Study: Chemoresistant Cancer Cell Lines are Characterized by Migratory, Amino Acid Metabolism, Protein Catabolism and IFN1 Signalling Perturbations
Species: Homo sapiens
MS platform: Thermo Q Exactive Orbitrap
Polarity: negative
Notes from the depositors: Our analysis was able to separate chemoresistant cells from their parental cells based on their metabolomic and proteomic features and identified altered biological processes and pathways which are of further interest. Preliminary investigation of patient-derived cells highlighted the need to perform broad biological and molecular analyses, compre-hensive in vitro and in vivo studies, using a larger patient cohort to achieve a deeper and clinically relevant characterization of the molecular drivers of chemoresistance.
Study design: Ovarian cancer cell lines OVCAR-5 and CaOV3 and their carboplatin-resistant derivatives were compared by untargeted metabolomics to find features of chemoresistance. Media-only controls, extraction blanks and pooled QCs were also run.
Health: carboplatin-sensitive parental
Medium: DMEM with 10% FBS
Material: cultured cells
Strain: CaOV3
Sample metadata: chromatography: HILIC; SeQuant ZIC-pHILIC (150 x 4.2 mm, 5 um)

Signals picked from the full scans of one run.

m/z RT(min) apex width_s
89.024 0.12 3.0e6 8
98.934 0.15 2.3e6 31
89.024 0.28 3.1e6 10
96.935 0.54 4.5e6 10
89.024 0.57 3.0e6 16
89.025 0.68 2.4e6 5
98.934 0.68 2.1e6 14
105.936 0.69 3.9e6 5
96.935 0.80 4.8e6 18
205.867 0.85 6.8e5 26
105.936 0.92 4.2e6 18
89.024 0.98 2.9e6 7
96.935 1.18 4.5e6 9
105.936 1.24 4.3e6 21
96.935 1.32 4.4e6 9
89.024 1.33 3.2e6 30
98.934 1.33 2.3e6 32
98.934 1.45 2.1e6 7
96.935 1.47 4.2e6 7
105.936 1.51 4.2e6 23
96.935 1.56 4.0e6 5
98.934 1.56 2.1e6 13
98.934 1.79 2.3e6 44
89.024 1.85 2.8e6 9
96.935 1.92 4.4e6 26
89.024 2.26 3.0e6 27
96.935 2.38 4.3e6 8
105.936 2.40 4.4e6 41
96.935 2.52 4.1e6 4
96.935 2.59 4.3e6 8
89.024 2.70 3.0e6 12
96.935 2.73 4.4e6 5
105.936 2.82 4.5e6 51
96.935 2.84 4.4e6 9
89.024 2.88 2.6e6 20
514.325 2.94 2.9e6 6
652.492 2.96 1.2e6 7
587.200 2.96 6.6e5 11
581.526 2.96 5.5e5 10
494.591 2.97 1.5e6 12
654.490 2.97 8.9e5 15
496.589 2.97 7.9e5 6
585.203 2.97 7.3e5 10
583.524 2.97 7.3e5 8
332.173 2.97 6.9e5 8
650.494 2.97 6.2e5 9
845.530 2.99 2.6e6 9
817.500 2.99 2.5e6 9
793.498 2.99 1.6e6 9
791.482 2.99 1.3e6 8
800.550 2.99 9.6e5 9
865.501 3.00 5.0e6 9
571.180 3.00 2.4e6 6
841.501 3.00 2.3e6 8
843.515 3.00 2.2e6 10
666.059 3.00 1.9e6 8
869.532 3.00 8.5e5 9
258.121 3.00 7.5e5 15
376.729 3.00 7.4e5 20
699.449 3.00 7.2e5 7
286.135 3.00 5.7e5 10
789.470 3.00 5.6e5 7
871.544 3.00 5.6e5 7
287.142 3.02 4.4e6 13
272.119 3.02 3.8e6 21
795.516 3.02 2.8e6 10
138.860 3.02 1.2e6 14
365.731 3.02 1.0e6 13
363.733 3.02 6.9e5 10
767.483 3.02 5.6e5 8
463.664 3.02 5.5e5 13
747.516 3.03 4.4e6 10
773.532 3.03 3.9e6 11
910.579 3.03 3.2e6 9
745.501 3.03 2.9e6 9
771.516 3.03 2.7e6 10
797.531 3.03 2.6e6 9
799.546 3.03 2.0e6 8
719.486 3.03 1.4e6 16
547.261 3.03 1.2e6 7
769.500 3.03 1.2e6 9
823.546 3.03 1.0e6 9
743.485 3.03 1.0e6 10
832.509 3.03 8.2e5 8
814.555 3.03 8.1e5 8
900.561 3.03 7.9e5 11
463.264 3.03 7.2e5 7
786.527 3.05 4.2e6 8
884.548 3.05 3.5e6 9
904.590 3.05 2.6e6 8
788.539 3.05 2.3e6 7
950.573 3.05 1.3e6 7
902.573 3.05 1.3e6 7
551.431 3.05 1.2e6 11
882.541 3.05 1.1e6 6
489.277 3.05 9.4e5 11
907.531 3.05 8.7e5 9
952.585 3.05 8.2e5 9
784.511 3.05 7.9e5 10
807.501 3.05 6.9e5 8
825.559 3.05 6.6e5 10
805.488 3.05 5.9e5 8
883.533 3.06 4.9e6 9
887.562 3.06 3.7e6 10
861.548 3.06 3.6e6 9
833.517 3.06 3.3e6 10
280.134 3.06 3.1e6 21
859.532 3.06 3.0e6 9
908.563 3.06 2.4e6 9
760.512 3.06 1.9e6 8
934.580 3.06 1.5e6 9
758.496 3.06 1.4e6 8
569.441 3.06 1.4e6 11
876.559 3.06 1.4e6 8
812.542 3.06 1.3e6 8
810.527 3.06 1.3e6 10
881.517 3.06 1.1e6 8
808.509 3.06 9.6e5 9
924.559 3.06 9.4e5 10
915.597 3.06 8.7e5 11
575.351 3.06 7.1e5 9
660.112 3.06 6.6e5 8
926.572 3.08 2.7e6 9
857.517 3.08 1.9e6 8
928.589 3.08 1.8e6 8
473.787 3.08 9.6e5 6
392.760 3.08 7.1e5 8
367.729 3.08 6.6e5 9
119.035 3.08 5.8e5 7
365.342 3.09 2.8e6 12
655.419 3.09 1.2e6 9
449.249 3.09 1.0e6 9
831.503 3.09 6.6e5 9
321.210 3.09 5.7e5 8
467.304 3.11 1.9e6 18
374.731 3.11 1.1e6 15
287.797 3.11 1.0e6 82
239.149 3.11 7.7e5 10
777.518 3.11 6.0e5 6
387.184 3.11 5.8e5 5
337.310 3.14 1.1e6 13
367.357 3.14 6.6e5 7
303.765 3.15 3.6e6 18
309.279 3.15 3.1e6 15
305.763 3.15 2.0e6 18
399.311 3.15 2.0e6 13
301.767 3.15 2.0e6 19
318.723 3.15 2.0e6 10
717.481 3.15 1.5e6 8
321.242 3.15 1.3e6 14
397.225 3.15 1.1e6 8
472.093 3.15 9.6e5 5
354.246 3.15 9.4e5 6
328.235 3.17 2.4e6 15
465.289 3.17 2.3e6 9
225.133 3.17 1.5e6 8
392.697 3.17 1.1e6 17
312.299 3.19 2.2e6 16
274.627 3.19 1.7e6 19
303.233 3.20 2.5e6 23
307.263 3.20 2.4e6 19
266.119 3.20 2.3e6 14
762.504 3.20 1.4e6 11
297.279 3.20 1.3e6 6
333.279 3.20 1.2e6 9
451.273 3.20 9.0e5 9
326.187 3.22 3.4e6 19
270.252 3.22 2.5e6 18
772.525 3.22 2.3e6 19
842.553 3.22 1.9e6 19
509.288 3.22 1.6e6 15
369.291 3.22 1.5e6 10
309.173 3.23 3.5e6 13
336.326 3.23 3.3e6 14
353.199 3.23 2.3e6 18
283.202 3.23 2.3e6 17
267.233 3.25 3.3e6 17
816.538 3.25 2.0e6 18
740.514 3.25 1.6e6 8
658.516 3.25 1.5e6 5
329.251 3.25 1.3e6 14
866.555 3.25 1.2e6 8
639.556 3.26 4.2e6 10
722.511 3.26 3.4e6 18
305.248 3.26 2.7e6 19
788.524 3.26 2.0e6 20
714.505 3.26 1.9e6 12
640.400 3.26 1.8e6 11
372.197 3.26 1.1e6 10
418.317 3.28 5.0e6 15
739.497 3.28 2.6e6 41
258.241 3.28 2.1e6 23
743.541 3.28 1.9e6 8
355.284 3.28 1.3e6 11
339.326 3.28 1.0e6 14
764.514 3.29 5.0e6 20
790.524 3.29 4.0e6 21
611.525 3.29 3.7e6 10
723.595 3.29 3.5e6 17
746.511 3.29 3.1e6 19
844.568 3.29 2.9e6 24
371.279 3.29 2.1e6 14
720.494 3.29 1.7e6 12
252.205 3.29 1.4e6 10
848.595 3.29 1.2e6 9
242.220 3.31 1.9e6 20
249.185 3.31 1.8e6 13
766.528 3.32 3.9e6 27
393.277 3.32 3.4e6 20
281.124 3.32 2.0e6 16
280.237 3.32 1.9e6 14
331.276 3.32 1.8e6 20
1088.842 3.32 1.7e6 8
643.578 3.32 1.5e6 10
395.274 3.32 1.3e6 16
1116.871 3.32 1.2e6 15
283.212 3.34 4.4e6 23
742.537 3.34 3.5e6 24
365.245 3.34 2.7e6 23
868.568 3.34 2.6e6 14
286.273 3.34 2.4e6 23
723.517 3.34 2.0e6 17
661.550 3.34 2.0e6 20
630.484 3.34 1.9e6 14
337.053 3.34 1.9e6 8
295.227 3.34 1.8e6 16
870.582 3.34 1.7e6 17
189.104 3.34 1.7e6 8
623.454 3.34 1.4e6 12
283.221 3.35 3.3e6 13
750.539 3.35 2.0e6 14
667.532 3.35 1.8e6 11
599.524 3.35 1.7e6 13
239.201 3.35 1.6e6 15
845.573 3.35 1.4e6 29
887.560 3.37 1.9e6 6
607.421 3.37 1.6e6 8
237.185 3.37 1.1e6 5
375.273 3.38 4.3e6 19
255.284 3.38 4.2e6 11
550.452 3.38 1.5e6 7
344.166 3.38 1.4e6 14
269.212 3.40 4.0e6 17
299.259 3.40 3.7e6 20
522.420 3.40 2.6e6 11
763.559 3.40 2.2e6 42
358.285 3.40 2.1e6 14
583.492 3.40 2.0e6 16
555.461 3.40 2.0e6 10
211.170 3.40 1.7e6 5
127.897 3.40 1.2e6 14
223.170 3.41 4.5e6 12
819.559 3.41 3.9e6 24
301.217 3.41 2.7e6 23
248.079 3.41 2.7e6 13
536.435 3.41 2.6e6 12
760.547 3.41 2.2e6 12
301.238 3.41 2.1e6 23
373.295 3.41 1.7e6 23
449.216 3.41 1.5e6 7
429.079 3.41 1.4e6 12
724.523 3.41 1.1e6 7
283.289 3.43 3.7e6 8
695.563 3.43 3.0e6 22
299.201 3.43 2.2e6 14
474.228 3.43 2.2e6 13
383.279 3.43 1.5e6 12
192.121 3.43 1.5e6 6
447.217 3.44 4.3e6 13
239.128 3.44 2.6e6 12
244.137 3.44 2.0e6 8
743.541 3.44 1.7e6 19
237.609 3.44 1.7e6 6
740.515 3.44 1.6e6 6
236.610 3.46 2.5e6 14
529.446 3.47 4.1e6 10
221.154 3.47 3.0e6 14
353.048 3.47 2.7e6 8
293.644 3.47 2.3e6 19
191.136 3.47 1.9e6 14
96.325 3.47 1.6e6 11
848.592 3.47 1.6e6 5
385.213 3.49 2.2e6 6
761.546 3.49 1.9e6 22
284.250 3.49 1.5e6 14
192.655 3.49 1.3e6 5
183.112 3.50 4.2e6 5
199.133 3.50 4.1e6 13
185.868 3.50 1.5e6 5
750.539 3.52 1.3e6 11
205.159 3.53 2.1e6 31
318.723 3.53 1.9e6 20
747.516 3.53 1.5e6 15
198.158 3.53 1.4e6 8
274.069 3.55 3.3e6 10
261.049 3.55 2.6e6 14
538.148 3.55 1.7e6 10
272.123 3.56 3.0e6 17
369.969 3.56 2.3e6 12
186.158 3.56 2.2e6 10
885.546 3.56 1.4e6 9
92.067 3.56 1.2e6 31
355.285 3.56 1.2e6 14
371.967 3.58 2.9e6 10
485.383 3.58 2.8e6 8
740.368 3.58 2.1e6 11
522.282 3.58 1.6e6 8
427.038 3.58 1.6e6 13
848.594 3.58 1.4e6 16
241.181 3.59 3.3e6 11
243.196 3.59 2.6e6 11
263.047 3.59 2.0e6 13
361.004 3.61 1.7e6 10
183.073 3.61 1.3e6 5
456.048 3.61 1.2e6 9
597.303 3.61 1.2e6 12
267.233 3.61 9.5e5 6
454.049 3.62 2.0e6 10
501.415 3.62 1.9e6 6
114.038 3.62 1.8e6 8
211.133 3.62 1.7e6 10
331.276 3.62 1.5e6 10
99.081 3.62 1.1e6 12
158.028 3.62 8.6e5 6
367.064 3.65 4.4e6 12
169.123 3.65 3.7e6 9
463.015 3.65 3.5e6 12
732.243 3.65 2.5e6 8
465.013 3.65 2.4e6 13
174.056 3.65 2.0e6 10
553.946 3.65 1.8e6 10
329.190 3.65 1.3e6 6
348.283 3.65 1.2e6 22
555.944 3.65 1.2e6 7
227.190 3.65 1.1e6 12
514.375 3.65 9.0e5 19
274.126 3.65 8.8e5 5
337.238 3.67 2.8e6 9
187.134 3.67 1.2e6 14
723.594 3.67 1.0e6 19
374.732 3.67 8.2e5 18
714.507 3.67 7.0e5 15
255.268 3.68 3.2e6 10
283.212 3.68 1.9e6 6
205.867 3.68 7.1e5 18
498.289 3.70 4.5e6 14
286.273 3.70 9.5e5 15
845.571 3.70 7.8e5 7
253.144 3.71 3.6e6 12
168.115 3.71 1.6e6 12
689.582 3.71 7.2e5 9
791.529 3.71 7.1e5 11
500.278 3.73 1.3e6 21
185.118 3.73 1.2e6 13
240.913 3.73 7.8e5 19
723.515 3.73 6.5e5 7
487.400 3.74 1.3e6 10
872.598 3.74 8.3e5 15
744.547 3.74 5.5e5 5
556.324 3.76 4.7e6 28
399.665 3.76 2.0e6 36
699.214 3.76 1.1e6 13
309.280 3.76 7.5e5 6
116.934 3.76 7.2e5 14
96.970 3.76 6.3e5 18
200.142 3.77 4.1e6 14
582.340 3.79 4.5e6 31
460.327 3.79 4.5e6 26
487.346 3.79 2.6e6 27
155.107 3.79 2.0e6 9
478.293 3.79 1.9e6 24
249.032 3.79 1.9e6 9
215.165 3.79 1.9e6 24
488.355 3.79 1.2e6 25
259.191 3.79 6.7e5 9
251.201 3.79 5.5e5 8
462.298 3.80 9.9e5 8
765.515 3.80 8.3e5 8
484.327 3.82 7.1e5 17
691.399 3.83 3.8e6 13
255.277 3.83 2.6e6 11
283.221 3.83 1.4e6 14
202.090 3.83 1.0e6 8
201.023 3.83 8.4e5 12
394.695 3.83 7.8e5 10
311.223 3.83 6.7e5 13
842.556 3.83 5.8e5 7
430.989 3.85 3.3e6 15
663.367 3.85 2.7e6 13
305.763 3.85 1.5e6 36
422.023 3.85 1.2e6 10
94.980 3.85 9.7e5 13
696.566 3.85 9.1e5 16
492.593 3.85 8.9e5 10
523.918 3.85 8.6e5 7
98.934 3.85 7.8e5 18
424.022 3.85 7.8e5 7
203.868 3.85 7.4e5 12
785.426 3.85 7.1e5 8
708.343 3.85 7.1e5 7
